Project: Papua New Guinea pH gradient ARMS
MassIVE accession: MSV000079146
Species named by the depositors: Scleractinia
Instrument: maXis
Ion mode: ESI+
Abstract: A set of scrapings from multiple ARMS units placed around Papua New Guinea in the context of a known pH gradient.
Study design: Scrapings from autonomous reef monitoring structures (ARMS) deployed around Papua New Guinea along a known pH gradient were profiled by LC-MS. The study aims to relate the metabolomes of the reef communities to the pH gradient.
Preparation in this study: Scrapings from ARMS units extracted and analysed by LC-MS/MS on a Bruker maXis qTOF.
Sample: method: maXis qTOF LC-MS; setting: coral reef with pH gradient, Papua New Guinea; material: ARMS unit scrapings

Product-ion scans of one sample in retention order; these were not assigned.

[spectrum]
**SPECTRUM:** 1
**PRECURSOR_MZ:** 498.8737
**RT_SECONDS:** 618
idx	m/z (Th)	Int.
1	90.977	6.03
2	158.964	100.00
3	159.965	16.97
4	200.954	5.58
5	208.939	5.47
6	221.078	6.70
7	226.951	68.31
8	246.183	7.03
9	255.058	7.48
10	283.208	5.69
11	382.153	5.69
12	482.391	5.36
13	496.332	8.15
14	497.340	6.03

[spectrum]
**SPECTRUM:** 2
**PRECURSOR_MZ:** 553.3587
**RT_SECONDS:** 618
idx	m/z (Th)	Int.
1	129.990	17.32
2	200.952	23.10
3	202.987	13.85
4	218.932	12.93
5	226.950	32.10
6	228.953	13.16
7	262.247	12.24
8	270.310	12.24
9	283.259	13.62
10	313.180	100.00
11	315.179	13.39
12	492.546	15.71
13	509.553	14.32
14	551.341	14.55

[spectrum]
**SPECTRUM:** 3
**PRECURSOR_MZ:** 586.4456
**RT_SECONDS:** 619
idx	m/z (Th)	Int.
1	107.968	18.29
2	131.005	15.64
3	158.962	15.34
4	174.938	13.87
5	200.956	15.93
6	226.951	100.00
7	227.957	25.37
8	241.194	17.99
9	243.942	15.34
10	265.953	15.64
11	270.981	20.06
12	313.124	19.76
13	471.759	15.64
14	554.366	15.93

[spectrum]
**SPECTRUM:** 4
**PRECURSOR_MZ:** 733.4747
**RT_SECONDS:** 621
idx	m/z (Th)	Int.
1	109.012	11.35
2	158.964	29.13
3	226.950	52.59
4	294.941	10.62
5	336.935	11.17
6	350.274	10.44
7	362.925	24.17
8	420.959	11.54
9	430.914	15.01
10	463.352	100.00
11	464.357	47.97
12	465.355	23.25
13	566.891	23.44
14	731.286	12.27

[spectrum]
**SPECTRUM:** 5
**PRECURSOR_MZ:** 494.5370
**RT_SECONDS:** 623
idx	m/z (Th)	Int.
1	158.962	100.00
2	165.165	42.73
3	269.312	53.39
4	270.309	34.95
5	327.252	34.95
6	355.228	37.87
7	357.138	60.18
8	361.228	42.73
9	361.265	43.69
10	391.215	43.69
11	393.288	53.39
12	463.275	38.83
13	491.444	42.73
14	492.546	54.36

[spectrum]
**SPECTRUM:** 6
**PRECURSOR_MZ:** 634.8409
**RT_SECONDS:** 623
idx	m/z (Th)	Int.
1	129.991	3.92
2	158.964	34.91
3	226.952	100.00
4	227.956	7.62
5	294.941	9.61
6	301.213	4.21
7	336.235	3.18
8	357.900	3.13
9	362.930	13.99
10	364.937	3.87
11	430.911	4.83
12	517.347	3.30
13	566.800	3.24
14	569.389	4.04

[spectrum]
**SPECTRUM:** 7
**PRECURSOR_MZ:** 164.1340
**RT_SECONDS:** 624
idx	m/z (Th)	Int.
1	68.938	9.78
2	105.068	7.30
3	106.065	6.34
4	120.082	25.20
5	121.085	8.95
6	123.094	7.44
7	132.082	8.54
8	134.095	41.87
9	135.104	100.00
10	136.110	14.18
11	146.097	11.71
12	148.112	13.77
13	149.121	14.33
14	150.122	6.48

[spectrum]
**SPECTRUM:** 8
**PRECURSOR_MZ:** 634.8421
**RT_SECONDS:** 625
idx	m/z (Th)	Int.
1	158.964	24.30
2	164.916	2.93
3	226.950	100.00
4	227.949	7.52
5	228.955	4.77
6	294.936	3.53
7	336.239	5.23
8	362.923	13.21
9	407.242	2.66
10	430.907	6.42
11	498.886	6.01
12	504.861	2.66
13	573.515	2.61
14	632.447	3.12

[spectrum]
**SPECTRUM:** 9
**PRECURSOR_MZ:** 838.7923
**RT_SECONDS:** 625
idx	m/z (Th)	Int.
1	158.966	14.04
2	216.920	8.62
3	226.951	84.96
4	294.936	32.89
5	362.924	95.90
6	430.914	100.00
7	431.918	9.36
8	447.896	9.21
9	498.902	44.73
10	566.889	17.98
11	608.874	10.82
12	635.375	9.65
13	637.276	15.21
14	702.862	10.38

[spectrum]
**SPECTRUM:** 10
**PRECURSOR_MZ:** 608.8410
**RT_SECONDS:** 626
idx	m/z (Th)	Int.
1	129.985	12.38
2	158.967	27.34
3	159.970	13.77
4	164.922	12.98
5	197.972	11.77
6	200.952	100.00
7	226.949	39.11
8	235.127	11.98
9	265.958	12.38
10	295.166	12.77
11	295.200	14.37
12	311.290	12.38
13	336.234	11.38
14	336.927	41.53

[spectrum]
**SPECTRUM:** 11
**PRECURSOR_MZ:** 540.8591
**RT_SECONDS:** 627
idx	m/z (Th)	Int.
1	129.985	15.69
2	158.961	28.69
3	197.974	23.38
4	200.951	100.00
5	219.172	20.12
6	222.107	14.20
7	226.952	46.14
8	265.955	22.19
9	270.984	13.90
10	271.052	14.50
11	373.213	15.69
12	446.807	15.69
13	504.321	17.46
14	538.601	15.09

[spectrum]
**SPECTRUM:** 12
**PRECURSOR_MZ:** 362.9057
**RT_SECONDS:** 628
idx	m/z (Th)	Int.
1	90.980	22.87
2	93.067	21.41
3	107.091	28.79
4	122.076	19.93
5	133.101	22.87
6	136.084	23.97
7	158.964	100.00
8	163.117	21.41
9	177.129	18.45
10	179.143	27.30
11	184.204	19.19
12	226.952	34.31
13	232.058	35.43
14	242.072	22.50

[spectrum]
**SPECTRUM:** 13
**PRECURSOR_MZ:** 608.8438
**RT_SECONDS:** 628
idx	m/z (Th)	Int.
1	158.962	15.17
2	164.924	12.07
3	200.952	44.48
4	203.060	9.31
5	226.948	20.35
6	249.167	14.83
7	265.963	11.90
8	270.980	11.90
9	279.146	10.17
10	333.238	12.93
11	336.926	100.00
12	404.920	30.35
13	447.903	15.52
14	472.905	22.07

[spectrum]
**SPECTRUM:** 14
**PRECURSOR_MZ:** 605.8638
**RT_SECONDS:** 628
idx	m/z (Th)	Int.
1	90.980	12.45
2	129.990	14.75
3	182.017	14.05
4	197.978	20.28
5	198.952	13.60
6	200.952	100.00
7	209.209	11.98
8	226.953	18.20
9	233.102	11.98
10	265.960	33.86
11	437.860	14.75
12	438.922	15.44
13	556.818	15.21
14	587.553	13.60

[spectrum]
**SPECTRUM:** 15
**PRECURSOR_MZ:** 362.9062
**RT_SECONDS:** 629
idx	m/z (Th)	Int.
1	90.978	17.76
2	105.069	12.89
3	133.113	17.48
4	158.964	100.00
5	159.968	12.89
6	179.143	26.64
7	188.144	13.76
8	191.139	15.76
9	225.158	14.61
10	226.950	43.26
11	228.949	13.46
12	230.058	15.76
13	240.058	14.90
14	242.052	13.18

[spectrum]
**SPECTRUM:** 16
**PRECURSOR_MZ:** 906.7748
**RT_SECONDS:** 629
idx	m/z (Th)	Int.
1	158.965	10.52
2	221.965	9.30
3	226.951	45.43
4	227.950	9.15
5	265.965	9.91
6	294.942	19.67
7	336.920	10.36
8	362.929	63.87
9	430.915	100.00
10	431.915	11.89
11	496.570	10.82
12	498.904	34.77
13	566.890	42.24
14	567.927	11.28

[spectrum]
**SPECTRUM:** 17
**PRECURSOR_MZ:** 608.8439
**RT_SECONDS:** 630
idx	m/z (Th)	Int.
1	132.968	10.71
2	158.965	15.67
3	197.979	17.07
4	200.952	76.61
5	201.099	10.31
6	226.950	100.00
7	227.950	11.11
8	239.970	10.71
9	265.962	29.96
10	336.919	14.88
11	425.192	9.92
12	447.906	19.45
13	514.440	10.71
14	519.236	11.31

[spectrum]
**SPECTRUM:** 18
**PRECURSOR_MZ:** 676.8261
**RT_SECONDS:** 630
idx	m/z (Th)	Int.
1	200.952	90.72
2	201.953	28.25
3	226.952	72.12
4	307.119	21.56
5	336.925	100.00
6	348.277	20.07
7	362.927	71.73
8	401.937	53.91
9	404.919	53.91
10	470.943	31.59
11	472.905	58.35
12	540.883	32.71
13	583.891	37.18
14	643.499	20.07

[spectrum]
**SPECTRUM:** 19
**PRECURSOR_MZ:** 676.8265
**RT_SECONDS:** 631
idx	m/z (Th)	Int.
1	158.962	25.71
2	200.951	20.00
3	226.951	58.98
4	265.963	36.89
5	315.129	14.03
6	336.927	65.97
7	362.922	38.70
8	379.925	14.55
9	401.937	29.86
10	404.912	100.00
11	430.920	20.78
12	469.906	15.59
13	472.899	21.04
14	635.425	14.55

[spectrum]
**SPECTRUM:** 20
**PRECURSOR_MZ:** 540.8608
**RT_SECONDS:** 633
idx	m/z (Th)	Int.
1	107.963	11.77
2	123.080	13.48
3	129.990	14.47
4	130.990	15.93
5	132.984	13.72
6	158.965	48.29
7	174.937	12.50
8	200.951	100.00
9	226.951	27.20
10	239.967	12.01
11	270.983	16.42
12	434.368	14.71
13	475.238	12.99
14	515.909	12.74

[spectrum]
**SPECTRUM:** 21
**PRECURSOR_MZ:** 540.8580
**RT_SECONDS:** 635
idx	m/z (Th)	Int.
1	129.985	35.50
2	134.998	12.71
3	158.964	23.74
4	159.025	12.71
5	174.932	13.43
6	197.976	16.31
7	200.952	100.00
8	200.986	13.90
9	226.953	21.58
10	266.965	18.70
11	268.169	11.99
12	284.289	12.71
13	539.284	13.43
14	539.349	14.39

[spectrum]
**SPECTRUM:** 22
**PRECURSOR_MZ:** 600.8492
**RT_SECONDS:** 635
idx	m/z (Th)	Int.
1	142.940	15.31
2	158.962	27.29
3	188.149	13.27
4	190.927	16.58
5	218.916	18.63
6	226.951	100.00
7	227.955	20.41
8	227.983	15.05
9	362.923	34.18
10	370.074	14.03
11	373.378	14.79
12	375.944	18.12
13	430.912	53.81
14	498.898	21.94

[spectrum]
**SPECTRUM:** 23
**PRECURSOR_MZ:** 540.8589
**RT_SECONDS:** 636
idx	m/z (Th)	Int.
1	119.090	16.52
2	129.988	12.67
3	135.002	17.20
4	158.964	35.96
5	174.948	13.12
6	198.952	17.20
7	200.952	100.00
8	226.954	35.30
9	254.190	9.50
10	267.056	11.08
11	299.918	10.63
12	336.926	16.75
13	352.221	12.22
14	538.352	12.22

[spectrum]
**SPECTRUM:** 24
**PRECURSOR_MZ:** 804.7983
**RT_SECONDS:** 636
idx	m/z (Th)	Int.
1	126.128	18.37
2	158.961	29.22
3	226.952	100.00
4	227.956	19.27
5	228.952	18.37
6	265.958	28.61
7	362.923	27.71
8	393.213	17.16
9	430.906	54.54
10	462.868	34.03
11	500.919	20.48
12	650.856	21.39
13	692.946	17.77
14	770.862	21.98

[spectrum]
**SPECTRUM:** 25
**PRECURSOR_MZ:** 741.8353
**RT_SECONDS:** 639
idx	m/z (Th)	Int.
1	158.963	51.81
2	200.951	85.99
3	226.952	100.00
4	231.139	18.90
5	243.960	18.57
6	265.962	53.08
7	292.052	22.47
8	336.923	86.33
9	362.932	27.03
10	381.281	27.03
11	404.909	19.21
12	430.907	50.15
13	469.937	20.19
14	677.362	23.78

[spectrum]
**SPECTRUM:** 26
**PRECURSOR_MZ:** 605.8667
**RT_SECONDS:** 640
idx	m/z (Th)	Int.
1	158.964	19.42
2	200.951	100.00
3	219.174	15.65
4	226.951	82.03
5	261.169	16.52
6	264.929	16.24
7	265.964	58.25
8	354.888	19.42
9	362.924	16.81
10	363.176	17.10
11	379.908	15.65
12	419.179	15.94
13	540.305	17.68
14	603.557	15.94

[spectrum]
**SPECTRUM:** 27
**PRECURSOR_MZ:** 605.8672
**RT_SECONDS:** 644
idx	m/z (Th)	Int.
1	129.990	23.03
2	158.961	29.83
3	197.977	15.97
4	200.952	100.00
5	226.951	70.70
6	230.068	14.14
7	264.986	16.24
8	265.961	35.86
9	336.931	14.66
10	378.914	13.88
11	470.267	16.49
12	539.323	16.49
13	586.450	16.49
14	603.402	17.02

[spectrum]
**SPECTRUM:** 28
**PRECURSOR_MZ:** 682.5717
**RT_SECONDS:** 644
idx	m/z (Th)	Int.
1	150.134	44.84
2	158.963	100.00
3	159.966	46.55
4	226.956	40.52
5	265.956	44.84
6	268.956	40.52
7	270.977	51.74
8	310.915	60.35
9	341.158	42.23
10	344.939	56.03
11	349.199	52.58
12	365.192	43.10
13	543.459	41.39
14	547.507	42.23

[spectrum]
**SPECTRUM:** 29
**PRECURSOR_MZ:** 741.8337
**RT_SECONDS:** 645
idx	m/z (Th)	Int.
1	158.961	30.25
2	200.952	35.64
3	226.952	100.00
4	265.961	93.60
5	336.928	31.54
6	362.927	17.69
7	401.937	21.53
8	404.920	34.35
9	405.920	28.20
10	425.082	16.15
11	430.925	22.56
12	582.893	17.18
13	583.032	16.41
14	698.422	15.12

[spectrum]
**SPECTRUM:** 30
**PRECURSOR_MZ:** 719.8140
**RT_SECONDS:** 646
idx	m/z (Th)	Int.
1	158.962	27.10
2	200.949	29.39
3	226.952	100.00
4	239.977	20.46
5	242.930	48.41
6	243.944	27.95
7	257.923	19.02
8	273.265	18.44
9	349.218	17.58
10	362.919	27.10
11	393.304	29.10
12	465.231	19.89
13	472.912	38.62
14	685.504	23.91

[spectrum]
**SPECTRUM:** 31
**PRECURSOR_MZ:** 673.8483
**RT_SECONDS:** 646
idx	m/z (Th)	Int.
1	158.967	17.66
2	200.953	98.58
3	201.953	18.52
4	226.950	100.00
5	227.955	24.22
6	242.922	22.51
7	265.963	82.32
8	266.973	17.94
9	336.927	34.18
10	362.919	30.49
11	404.931	15.95
12	447.893	18.80
13	541.349	17.94
14	671.536	23.93

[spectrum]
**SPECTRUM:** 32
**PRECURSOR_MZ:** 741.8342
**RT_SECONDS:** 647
idx	m/z (Th)	Int.
1	158.962	61.33
2	185.132	20.67
3	190.936	20.67
4	200.954	52.98
5	226.951	100.00
6	227.957	21.00
7	264.937	20.00
8	265.964	73.00
9	268.945	29.66
10	299.123	19.67
11	336.928	35.67
12	404.913	52.34
13	430.914	28.66
14	447.899	21.00

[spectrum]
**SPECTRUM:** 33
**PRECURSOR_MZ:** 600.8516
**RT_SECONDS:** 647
idx	m/z (Th)	Int.
1	158.964	25.24
2	200.949	12.38
3	226.952	100.00
4	270.974	12.62
5	316.201	13.57
6	345.139	14.05
7	352.902	12.85
8	362.923	42.38
9	366.147	12.85
10	370.957	12.62
11	405.318	12.38
12	416.932	14.53
13	430.917	39.99
14	498.896	13.33

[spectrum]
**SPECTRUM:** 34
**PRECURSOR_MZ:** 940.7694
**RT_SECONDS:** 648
idx	m/z (Th)	Int.
1	160.971	15.81
2	226.952	100.00
3	265.962	29.35
4	294.936	21.62
5	362.927	20.64
6	420.894	15.81
7	431.908	17.10
8	499.898	15.81
9	531.861	16.13
10	553.024	15.48
11	741.877	15.81
12	770.840	27.73
13	838.842	16.77
14	899.186	18.07

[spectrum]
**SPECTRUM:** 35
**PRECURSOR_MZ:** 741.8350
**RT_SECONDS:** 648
idx	m/z (Th)	Int.
1	226.949	73.83
2	265.963	100.00
3	266.966	22.71
4	294.943	29.32
5	308.918	18.10
6	336.926	97.71
7	362.926	45.41
8	401.930	25.00
9	404.915	23.85
10	430.916	20.40
11	446.905	17.81
12	453.331	19.25
13	482.848	17.53
14	540.898	18.10

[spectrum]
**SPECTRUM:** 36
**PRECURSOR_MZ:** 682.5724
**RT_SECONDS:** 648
idx	m/z (Th)	Int.
1	151.084	64.50
2	226.953	100.00
3	227.959	56.98
4	265.964	62.37
5	294.931	69.88
6	316.197	68.82
7	443.277	63.43
8	447.898	67.75
9	480.995	63.43
10	502.941	84.92
11	526.399	56.98
12	612.866	67.75
13	652.365	62.37
14	679.563	72.02

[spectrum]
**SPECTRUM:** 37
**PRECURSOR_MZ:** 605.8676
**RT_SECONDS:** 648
idx	m/z (Th)	Int.
1	129.989	20.26
2	158.965	22.08
3	200.951	100.00
4	200.982	14.81
5	202.021	14.81
6	226.950	70.65
7	226.976	15.59
8	237.112	14.03
9	265.966	30.13
10	336.928	16.37
11	362.928	21.81
12	374.911	18.70
13	379.922	13.50
14	413.262	13.77

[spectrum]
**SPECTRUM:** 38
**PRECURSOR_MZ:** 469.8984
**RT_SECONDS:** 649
idx	m/z (Th)	Int.
1	86.014	20.18
2	128.960	12.28
3	129.988	100.00
4	130.991	19.59
5	131.922	13.16
6	135.005	15.78
7	158.962	37.13
8	184.880	12.28
9	197.975	14.62
10	200.952	50.00
11	226.945	12.87
12	231.062	13.16
13	265.965	11.69
14	290.281	14.33

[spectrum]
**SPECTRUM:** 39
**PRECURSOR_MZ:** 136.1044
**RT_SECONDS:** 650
idx	m/z (Th)	Int.
1	75.032	4.57
2	92.052	4.98
3	93.057	5.22
4	103.055	6.02
5	106.067	19.51
6	107.071	9.15
7	108.085	8.35
8	115.056	5.06
9	118.067	8.35
10	120.080	61.23
11	121.089	100.00
12	122.089	21.83
13	132.077	5.30
14	134.100	12.84

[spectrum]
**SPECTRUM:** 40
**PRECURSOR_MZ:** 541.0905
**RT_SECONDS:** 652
idx	m/z (Th)	Int.
1	129.984	17.89
2	130.986	25.97
3	132.991	15.78
4	158.962	17.19
5	200.951	100.00
6	226.951	16.14
7	244.947	18.24
8	247.126	17.89
9	310.929	19.65
10	313.081	21.40
11	374.992	24.22
12	375.941	17.89
13	539.332	16.84
14	539.365	19.65

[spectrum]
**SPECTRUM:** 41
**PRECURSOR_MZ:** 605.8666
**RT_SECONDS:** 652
idx	m/z (Th)	Int.
1	129.987	10.50
2	197.970	10.88
3	200.952	100.00
4	200.995	9.74
5	226.949	33.59
6	234.892	11.45
7	242.949	11.83
8	265.965	60.11
9	266.963	12.78
10	336.927	24.80
11	361.281	10.30
12	368.867	11.26
13	375.929	11.45
14	404.910	10.69

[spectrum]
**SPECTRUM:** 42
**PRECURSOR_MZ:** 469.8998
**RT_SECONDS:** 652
idx	m/z (Th)	Int.
1	129.988	100.00
2	135.002	10.27
3	158.967	13.24
4	200.951	26.71
5	221.969	9.81
6	226.951	10.96
7	294.938	13.24
8	297.177	9.13
9	311.143	11.65
10	336.180	8.91
11	385.189	6.16
12	387.121	11.87
13	398.281	5.94
14	409.239	7.99

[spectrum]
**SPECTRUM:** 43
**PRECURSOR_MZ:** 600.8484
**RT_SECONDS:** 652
idx	m/z (Th)	Int.
1	200.949	8.92
2	226.951	100.00
3	261.007	7.41
4	291.220	8.42
5	294.934	11.68
6	336.923	11.81
7	362.927	24.12
8	363.918	13.32
9	430.913	14.20
10	431.999	7.79
11	498.917	8.67
12	500.902	10.30
13	570.325	8.80
14	580.435	9.80

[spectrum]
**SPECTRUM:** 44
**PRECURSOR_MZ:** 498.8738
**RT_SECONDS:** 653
idx	m/z (Th)	Int.
1	90.978	10.89
2	158.965	100.00
3	158.999	6.46
4	159.967	14.70
5	182.892	4.96
6	208.945	4.96
7	226.951	77.25
8	227.956	8.86
9	297.185	4.34
10	298.913	4.16
11	350.302	5.14
12	387.161	5.22
13	496.576	13.90
14	497.361	9.21

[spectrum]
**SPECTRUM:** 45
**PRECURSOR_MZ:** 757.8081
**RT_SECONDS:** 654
idx	m/z (Th)	Int.
1	158.963	33.54
2	200.948	18.30
3	226.953	100.00
4	265.964	19.20
5	294.940	43.29
6	362.925	43.29
7	430.910	17.69
8	434.897	17.69
9	469.932	22.56
10	472.902	27.73
11	488.874	26.22
12	498.909	28.34
13	608.886	43.60
14	624.904	19.81

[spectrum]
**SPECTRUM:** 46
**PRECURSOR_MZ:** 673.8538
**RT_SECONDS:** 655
idx	m/z (Th)	Int.
1	129.987	17.85
2	158.962	16.43
3	200.953	100.00
4	213.177	16.71
5	226.951	64.89
6	263.197	17.29
7	265.959	92.63
8	336.928	28.05
9	371.266	27.76
10	401.935	23.51
11	404.911	16.71
12	447.901	16.99
13	653.530	18.70
14	671.618	22.95

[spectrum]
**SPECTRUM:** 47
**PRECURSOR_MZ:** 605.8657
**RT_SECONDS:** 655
idx	m/z (Th)	Int.
1	129.989	13.73
2	150.131	8.64
3	158.963	9.11
4	197.976	13.89
5	200.952	100.00
6	217.124	8.95
7	226.949	60.64
8	242.927	12.19
9	265.959	35.18
10	298.923	9.11
11	333.049	8.33
12	404.922	12.35
13	447.911	9.41
14	486.063	9.26

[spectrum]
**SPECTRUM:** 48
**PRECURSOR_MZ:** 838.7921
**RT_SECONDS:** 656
idx	m/z (Th)	Int.
1	158.961	11.98
2	226.949	36.87
3	227.957	7.05
4	242.923	4.72
5	294.938	15.71
6	362.925	36.57
7	363.930	12.89
8	430.913	100.00
9	431.919	9.16
10	450.892	4.65
11	498.896	32.35
12	566.884	15.50
13	567.906	5.99
14	634.880	5.50

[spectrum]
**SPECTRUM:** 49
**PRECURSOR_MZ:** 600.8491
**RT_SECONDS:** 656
idx	m/z (Th)	Int.
1	158.960	23.46
2	197.967	17.32
3	226.949	100.00
4	227.956	17.60
5	292.910	16.20
6	294.937	26.54
7	326.879	17.60
8	359.949	15.92
9	362.921	56.45
10	366.903	16.48
11	430.911	38.26
12	469.924	17.04
13	498.902	50.54
14	533.398	15.64

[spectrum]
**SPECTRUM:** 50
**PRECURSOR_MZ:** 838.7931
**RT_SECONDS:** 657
idx	m/z (Th)	Int.
1	158.962	7.84
2	174.937	5.03
3	176.969	5.03
4	226.949	63.62
5	294.938	15.25
6	362.927	54.83
7	363.928	5.03
8	364.927	5.28
9	430.913	100.00
10	431.917	9.11
11	432.920	7.75
12	498.900	29.22
13	499.905	8.18
14	566.891	16.61

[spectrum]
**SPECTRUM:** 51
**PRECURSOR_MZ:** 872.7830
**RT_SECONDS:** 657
idx	m/z (Th)	Int.
1	200.944	13.61
2	226.947	100.00
3	294.943	15.62
4	301.225	12.95
5	362.924	22.33
6	430.911	39.28
7	437.188	12.27
8	498.905	19.86
9	530.850	13.39
10	566.891	13.17
11	573.044	12.72
12	597.866	12.05
13	615.537	12.05
14	870.690	14.28

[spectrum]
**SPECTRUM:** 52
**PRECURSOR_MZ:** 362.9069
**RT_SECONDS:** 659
idx	m/z (Th)	Int.
1	90.975	12.87
2	112.956	11.72
3	123.080	14.72
4	158.963	100.00
5	170.161	16.55
6	179.144	14.72
7	226.954	32.88
8	230.066	20.69
9	232.058	11.26
10	232.082	14.95
11	240.056	13.10
12	249.151	12.87
13	250.186	11.96
14	361.170	18.84

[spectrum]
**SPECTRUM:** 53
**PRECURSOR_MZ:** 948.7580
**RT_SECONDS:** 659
idx	m/z (Th)	Int.
1	226.951	100.00
2	243.939	15.88
3	249.170	16.99
4	414.265	15.88
5	430.910	26.17
6	469.944	17.55
7	472.914	16.15
8	538.901	17.55
9	566.887	17.55
10	608.880	23.12
11	634.884	20.06
12	809.861	22.01
13	812.827	24.79
14	815.008	18.38

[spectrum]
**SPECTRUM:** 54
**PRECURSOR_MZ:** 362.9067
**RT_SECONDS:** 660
idx	m/z (Th)	Int.
1	90.978	21.81
2	97.060	16.26
3	105.065	20.42
4	124.078	18.69
5	135.113	20.42
6	158.964	100.00
7	179.141	39.44
8	226.946	25.27
9	230.053	19.38
10	240.054	23.54
11	243.063	21.11
12	307.193	19.03
13	307.220	20.08
14	317.172	21.81

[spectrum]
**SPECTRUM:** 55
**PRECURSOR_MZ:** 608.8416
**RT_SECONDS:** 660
idx	m/z (Th)	Int.
1	127.107	13.18
2	158.962	12.71
3	200.953	100.00
4	221.975	13.67
5	226.952	58.06
6	230.930	13.18
7	247.962	12.71
8	265.964	19.67
9	266.962	14.62
10	268.942	12.23
11	298.909	16.55
12	336.925	35.96
13	339.252	12.71
14	447.915	16.06

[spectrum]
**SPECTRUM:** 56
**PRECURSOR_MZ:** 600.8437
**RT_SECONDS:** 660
idx	m/z (Th)	Int.
1	158.962	36.33
2	197.975	15.43
3	226.953	100.00
4	294.941	29.30
5	295.952	12.11
6	318.353	13.09
7	362.927	38.28
8	363.926	12.89
9	397.233	13.09
10	430.913	49.80
11	532.412	14.06
12	535.319	11.13
13	566.894	13.67
14	598.905	11.33

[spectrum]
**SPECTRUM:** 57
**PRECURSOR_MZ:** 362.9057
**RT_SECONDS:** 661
idx	m/z (Th)	Int.
1	90.978	29.61
2	100.942	21.38
3	121.095	18.42
4	123.079	27.96
5	145.096	19.73
6	157.100	21.70
7	158.966	100.00
8	159.964	18.09
9	179.141	21.70
10	226.956	45.05
11	230.058	23.03
12	242.057	27.96
13	269.111	17.77
14	361.263	19.73

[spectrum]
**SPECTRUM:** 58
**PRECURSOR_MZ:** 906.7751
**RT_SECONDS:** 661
idx	m/z (Th)	Int.
1	158.969	10.55
2	226.952	57.13
3	294.940	10.16
4	318.990	8.44
5	362.929	84.42
6	366.190	7.52
7	430.918	100.00
8	432.924	12.01
9	498.906	44.73
10	500.899	8.71
11	519.108	8.05
12	566.891	55.52
13	634.873	15.70
14	770.862	11.08

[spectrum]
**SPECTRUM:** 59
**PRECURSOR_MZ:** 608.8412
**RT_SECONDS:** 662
idx	m/z (Th)	Int.
1	158.968	8.54
2	197.979	18.70
3	200.954	100.00
4	200.996	10.31
5	201.030	7.51
6	226.953	57.57
7	265.962	21.66
8	266.008	8.25
9	283.021	8.39
10	336.930	9.87
11	339.129	7.36
12	366.906	7.66
13	388.223	7.66
14	606.427	8.25

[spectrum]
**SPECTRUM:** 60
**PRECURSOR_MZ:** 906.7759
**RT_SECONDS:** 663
idx	m/z (Th)	Int.
1	129.990	8.80
2	158.968	10.48
3	200.962	8.67
4	226.952	84.81
5	362.931	52.39
6	363.941	12.89
7	430.918	100.00
8	431.920	12.41
9	498.906	46.51
10	499.910	12.65
11	566.892	32.64
12	634.883	18.31
13	702.861	13.49
14	770.840	10.60

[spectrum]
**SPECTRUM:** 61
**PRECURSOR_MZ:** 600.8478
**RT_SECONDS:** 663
idx	m/z (Th)	Int.
1	158.964	45.24
2	159.973	11.62
3	161.029	11.83
4	226.954	100.00
5	279.086	11.62
6	336.927	27.59
7	362.927	34.23
8	394.885	12.45
9	430.920	50.63
10	462.921	12.04
11	498.895	15.98
12	566.897	12.24
13	597.827	12.24
14	598.489	16.39

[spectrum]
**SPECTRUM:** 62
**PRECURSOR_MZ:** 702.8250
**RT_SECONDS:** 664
idx	m/z (Th)	Int.
1	158.966	18.84
2	226.953	100.00
3	227.956	2.49
4	228.959	3.44
5	242.921	3.55
6	294.944	9.21
7	362.931	24.35
8	363.937	4.15
9	364.928	2.91
10	430.918	18.15
11	431.931	3.28
12	433.156	2.42
13	498.910	3.25
14	504.892	2.57

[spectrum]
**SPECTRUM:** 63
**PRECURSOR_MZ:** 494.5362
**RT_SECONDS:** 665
idx	m/z (Th)	Int.
1	158.965	58.96
2	195.211	47.37
3	197.190	44.22
4	226.955	100.00
5	227.957	41.07
6	242.288	71.57
7	248.135	56.86
8	281.933	49.47
9	309.157	44.22
10	356.933	38.94
11	381.112	44.22
12	424.337	76.83
13	465.126	39.99
14	492.559	60.01

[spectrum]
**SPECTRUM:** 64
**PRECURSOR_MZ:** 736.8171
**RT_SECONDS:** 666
idx	m/z (Th)	Int.
1	150.152	15.17
2	158.963	20.46
3	226.956	100.00
4	243.976	12.88
5	281.929	13.56
6	294.945	23.45
7	362.929	58.64
8	389.281	11.49
9	430.917	37.70
10	498.901	13.10
11	508.358	12.88
12	530.885	13.10
13	634.914	28.96
14	702.869	14.26

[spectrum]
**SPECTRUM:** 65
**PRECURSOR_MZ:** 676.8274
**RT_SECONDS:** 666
idx	m/z (Th)	Int.
1	158.966	22.42
2	200.953	27.05
3	226.953	30.93
4	265.963	32.98
5	266.968	15.98
6	335.881	15.72
7	336.931	100.00
8	401.938	25.78
9	404.917	39.94
10	447.920	22.42
11	472.908	39.94
12	474.918	19.34
13	516.974	17.79
14	540.896	21.13

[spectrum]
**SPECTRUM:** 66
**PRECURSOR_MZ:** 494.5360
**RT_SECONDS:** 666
idx	m/z (Th)	Int.
1	129.989	48.86
2	134.018	32.06
3	135.001	36.65
4	158.966	100.00
5	190.867	32.83
6	218.919	48.86
7	226.957	63.35
8	270.315	25.95
9	327.245	21.37
10	339.193	22.14
11	357.139	27.48
12	357.248	29.77
13	425.177	32.83
14	466.804	27.48

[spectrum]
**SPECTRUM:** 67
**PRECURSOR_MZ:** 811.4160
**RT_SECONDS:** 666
idx	m/z (Th)	Int.
1	80.969	31.57
2	150.130	53.85
3	226.954	85.82
4	265.965	78.97
5	336.933	71.64
6	358.951	27.14
7	362.928	57.89
8	401.939	100.00
9	404.917	70.05
10	406.959	27.14
11	430.916	27.54
12	431.934	40.89
13	469.936	31.97
14	806.750	31.97

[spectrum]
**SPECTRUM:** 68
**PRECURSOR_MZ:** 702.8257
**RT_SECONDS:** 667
idx	m/z (Th)	Int.
1	107.966	2.76
2	158.967	13.54
3	226.953	100.00
4	227.956	7.29
5	294.939	20.52
6	326.856	2.80
7	362.928	34.03
8	363.923	4.66
9	430.921	9.96
10	498.901	3.11
11	566.896	3.79
12	633.488	2.89
13	633.568	3.23
14	666.409	2.89

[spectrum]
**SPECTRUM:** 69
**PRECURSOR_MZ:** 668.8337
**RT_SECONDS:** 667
idx	m/z (Th)	Int.
1	158.964	37.77
2	226.955	100.00
3	294.945	17.10
4	312.288	12.59
5	362.929	60.35
6	396.911	14.97
7	404.912	13.78
8	430.922	33.50
9	432.938	13.31
10	498.911	65.33
11	534.214	18.05
12	566.892	34.67
13	634.882	34.91
14	635.873	12.59

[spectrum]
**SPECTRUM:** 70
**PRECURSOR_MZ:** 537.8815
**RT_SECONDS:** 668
idx	m/z (Th)	Int.
1	119.086	15.22
2	129.989	22.05
3	175.165	18.90
4	197.986	14.70
5	198.996	14.44
6	199.142	17.32
7	200.955	100.00
8	208.121	15.22
9	242.929	29.13
10	243.944	14.97
11	263.044	20.21
12	264.930	18.12
13	388.331	14.44
14	535.329	14.97

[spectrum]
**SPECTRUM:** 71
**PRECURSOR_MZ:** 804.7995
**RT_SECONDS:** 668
idx	m/z (Th)	Int.
1	158.965	33.23
2	226.953	100.00
3	265.966	25.95
4	294.939	54.69
5	311.053	20.41
6	362.928	69.53
7	378.889	18.69
8	430.917	67.14
9	495.226	18.69
10	498.904	34.94
11	566.898	55.71
12	634.918	21.80
13	770.848	43.26
14	801.674	18.69

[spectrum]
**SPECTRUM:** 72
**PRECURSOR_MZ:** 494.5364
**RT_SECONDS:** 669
idx	m/z (Th)	Int.
1	158.962	95.03
2	175.041	100.00
3	185.076	75.39
4	204.069	91.78
5	226.954	95.03
6	243.282	68.84
7	244.089	73.76
8	261.185	70.46
9	270.313	80.31
10	330.719	68.84
11	381.804	78.64
12	395.215	96.66
13	428.307	90.15
14	440.418	68.84

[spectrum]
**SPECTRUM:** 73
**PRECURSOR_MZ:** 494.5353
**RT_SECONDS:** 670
idx	m/z (Th)	Int.
1	136.015	39.69
2	158.961	100.00
3	160.964	45.26
4	216.927	43.67
5	226.953	42.87
6	233.181	52.42
7	270.315	50.81
8	277.081	37.32
9	287.206	40.50
10	327.223	40.50
11	348.236	41.28
12	416.212	38.10
13	424.306	63.51
14	478.528	38.10

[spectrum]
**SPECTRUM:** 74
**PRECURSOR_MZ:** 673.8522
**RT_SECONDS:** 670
idx	m/z (Th)	Int.
1	129.988	14.54
2	130.988	16.32
3	158.962	28.56
4	197.969	17.60
5	200.951	47.19
6	226.950	100.00
7	228.952	16.58
8	265.961	96.44
9	266.968	25.76
10	313.295	15.56
11	336.924	57.67
12	371.259	23.97
13	379.907	16.08
14	401.949	22.45

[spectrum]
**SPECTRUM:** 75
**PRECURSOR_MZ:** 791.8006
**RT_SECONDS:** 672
idx	m/z (Th)	Int.
1	226.947	100.00
2	227.967	22.62
3	362.928	59.67
4	430.917	18.03
5	432.973	19.35
6	472.918	20.32
7	507.847	20.65
8	537.920	19.02
9	583.878	17.70
10	608.868	18.03
11	634.894	20.32
12	702.871	18.03
13	702.911	20.65
14	770.838	20.32

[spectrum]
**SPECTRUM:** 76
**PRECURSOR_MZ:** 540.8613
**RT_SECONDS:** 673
idx	m/z (Th)	Int.
1	129.990	20.18
2	132.985	15.14
3	135.001	18.10
4	158.968	18.10
5	200.952	100.00
6	226.951	16.32
7	242.934	18.99
8	265.262	16.03
9	266.284	22.55
10	288.883	16.03
11	336.933	15.43
12	499.277	16.32
13	505.321	19.58
14	521.596	15.14

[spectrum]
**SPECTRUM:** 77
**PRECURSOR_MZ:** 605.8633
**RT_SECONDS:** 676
idx	m/z (Th)	Int.
1	97.039	16.20
2	129.989	41.43
3	158.964	27.73
4	174.936	22.74
5	197.995	20.87
6	198.974	16.20
7	200.067	19.31
8	200.953	100.00
9	226.955	73.19
10	265.960	74.46
11	294.944	21.50
12	325.208	18.69
13	345.245	19.01
14	518.499	17.14

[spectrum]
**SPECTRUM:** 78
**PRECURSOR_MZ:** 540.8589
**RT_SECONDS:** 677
idx	m/z (Th)	Int.
1	130.994	16.13
2	132.992	15.32
3	135.000	12.63
4	158.962	23.93
5	172.133	13.98
6	200.954	100.00
7	202.993	13.17
8	203.070	14.51
9	264.262	14.78
10	265.957	16.93
11	266.980	13.17
12	270.971	12.63
13	362.937	17.47
14	475.240	18.27

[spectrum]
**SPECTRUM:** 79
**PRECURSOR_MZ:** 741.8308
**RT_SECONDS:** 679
idx	m/z (Th)	Int.
1	158.964	31.49
2	200.954	29.59
3	221.970	16.22
4	226.953	100.00
5	242.924	21.48
6	265.963	44.38
7	266.966	19.09
8	294.942	15.75
9	336.933	35.33
10	362.929	38.43
11	404.918	32.69
12	430.911	13.60
13	440.937	13.60
14	739.539	14.79

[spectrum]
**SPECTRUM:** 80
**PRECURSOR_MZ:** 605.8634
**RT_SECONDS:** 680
idx	m/z (Th)	Int.
1	129.988	56.88
2	158.965	64.65
3	197.974	22.22
4	200.066	19.19
5	200.955	100.00
6	226.953	76.42
7	249.169	19.53
8	265.965	62.65
9	267.984	23.23
10	268.120	43.43
11	294.932	19.19
12	336.924	28.96
13	379.913	19.53
14	403.245	27.95

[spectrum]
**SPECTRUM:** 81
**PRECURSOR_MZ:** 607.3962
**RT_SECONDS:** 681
idx	m/z (Th)	Int.
1	109.027	15.61
2	129.989	26.39
3	158.964	21.33
4	159.967	11.43
5	197.916	14.07
6	197.977	13.19
7	200.062	40.02
8	200.953	100.00
9	226.954	63.30
10	242.924	14.29
11	265.963	36.93
12	268.941	12.53
13	362.930	19.57
14	375.118	12.09

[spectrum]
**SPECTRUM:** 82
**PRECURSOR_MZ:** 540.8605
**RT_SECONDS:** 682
idx	m/z (Th)	Int.
1	94.076	13.28
2	129.986	20.31
3	135.005	12.24
4	149.127	12.24
5	158.961	49.73
6	189.168	14.59
7	195.093	13.81
8	200.954	100.00
9	201.951	12.50
10	226.950	35.94
11	242.925	15.62
12	265.968	28.64
13	310.920	11.72
14	501.455	12.50

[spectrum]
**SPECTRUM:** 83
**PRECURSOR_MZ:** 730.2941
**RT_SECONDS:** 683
idx	m/z (Th)	Int.
1	200.954	34.72
2	226.953	100.00
3	311.001	33.15
4	336.919	35.26
5	362.952	32.62
6	411.275	37.88
7	420.866	40.51
8	420.894	36.83
9	490.882	36.31
10	498.905	47.89
11	540.894	45.25
12	607.427	44.22
13	677.897	32.10
14	728.338	82.08

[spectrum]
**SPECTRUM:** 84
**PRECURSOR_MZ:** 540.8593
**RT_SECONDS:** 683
idx	m/z (Th)	Int.
1	106.951	7.81
2	119.089	10.31
3	129.988	8.44
4	135.003	11.10
5	137.134	9.38
6	146.107	9.06
7	158.967	10.00
8	174.962	10.47
9	197.976	13.12
10	200.953	100.00
11	226.947	14.06
12	227.969	13.60
13	265.973	8.12
14	539.275	8.59

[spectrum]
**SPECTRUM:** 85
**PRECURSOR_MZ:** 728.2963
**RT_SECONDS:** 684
idx	m/z (Th)	Int.
1	106.948	32.25
2	158.962	56.76
3	200.068	41.28
4	226.948	100.00
5	243.939	41.94
6	277.104	35.47
7	323.189	41.28
8	366.908	34.84
9	488.884	49.68
10	611.787	32.25
11	639.935	36.13
12	659.608	33.54
13	685.434	35.47
14	686.441	72.25

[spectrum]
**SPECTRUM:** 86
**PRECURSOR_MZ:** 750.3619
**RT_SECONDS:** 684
idx	m/z (Th)	Int.
1	201.111	12.04
2	226.946	28.66
3	294.940	12.70
4	340.308	14.00
5	379.309	11.16
6	406.962	11.16
7	432.106	11.38
8	639.845	12.48
9	665.114	13.13
10	683.616	11.16
11	709.379	99.56
12	710.386	68.70
13	711.377	100.00
14	712.373	36.55

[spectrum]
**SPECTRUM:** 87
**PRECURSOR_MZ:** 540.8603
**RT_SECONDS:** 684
idx	m/z (Th)	Int.
1	129.985	18.05
2	132.986	15.64
3	135.000	24.26
4	158.964	36.94
5	163.145	20.21
6	197.968	15.10
7	200.950	100.00
8	202.983	21.29
9	213.148	16.98
10	226.954	31.54
11	242.924	24.52
12	265.966	26.15
13	269.024	16.17
14	498.319	16.17

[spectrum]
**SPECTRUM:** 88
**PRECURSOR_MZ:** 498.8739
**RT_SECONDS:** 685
idx	m/z (Th)	Int.
1	90.977	11.07
2	158.920	5.04
3	158.964	100.00
4	159.970	3.57
5	162.939	4.42
6	224.099	3.50
7	226.951	49.12
8	227.010	4.63
9	227.954	9.46
10	228.956	4.14
11	283.113	3.78
12	298.922	3.64
13	391.266	3.78
14	496.336	5.47

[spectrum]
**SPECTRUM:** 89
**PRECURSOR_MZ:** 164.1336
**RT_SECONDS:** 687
idx	m/z (Th)	Int.
1	91.055	9.31
2	106.063	9.97
3	120.081	15.03
4	121.093	17.48
5	132.077	9.64
6	134.097	70.75
7	135.104	100.00
8	136.094	8.50
9	136.110	7.35
10	146.096	7.68
11	148.112	19.60
12	149.121	21.57
13	150.122	5.88
14	151.133	5.88

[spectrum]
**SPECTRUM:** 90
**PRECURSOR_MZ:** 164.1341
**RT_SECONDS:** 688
idx	m/z (Th)	Int.
1	115.051	11.85
2	120.081	30.88
3	121.091	9.18
4	122.100	9.52
5	134.097	100.00
6	135.104	75.63
7	135.862	3.00
8	136.108	16.70
9	137.111	6.18
10	148.114	29.71
11	149.122	14.69
12	150.127	9.01
13	162.133	7.01

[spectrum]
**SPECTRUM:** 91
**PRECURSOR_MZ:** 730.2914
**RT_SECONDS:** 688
idx	m/z (Th)	Int.
1	158.966	18.99
2	216.928	21.85
3	226.951	43.48
4	239.962	15.01
5	242.934	13.46
6	316.967	13.02
7	320.968	17.22
8	417.335	14.57
9	420.887	13.69
10	430.907	29.57
11	607.441	17.88
12	609.461	15.01
13	686.457	21.85
14	728.342	100.00
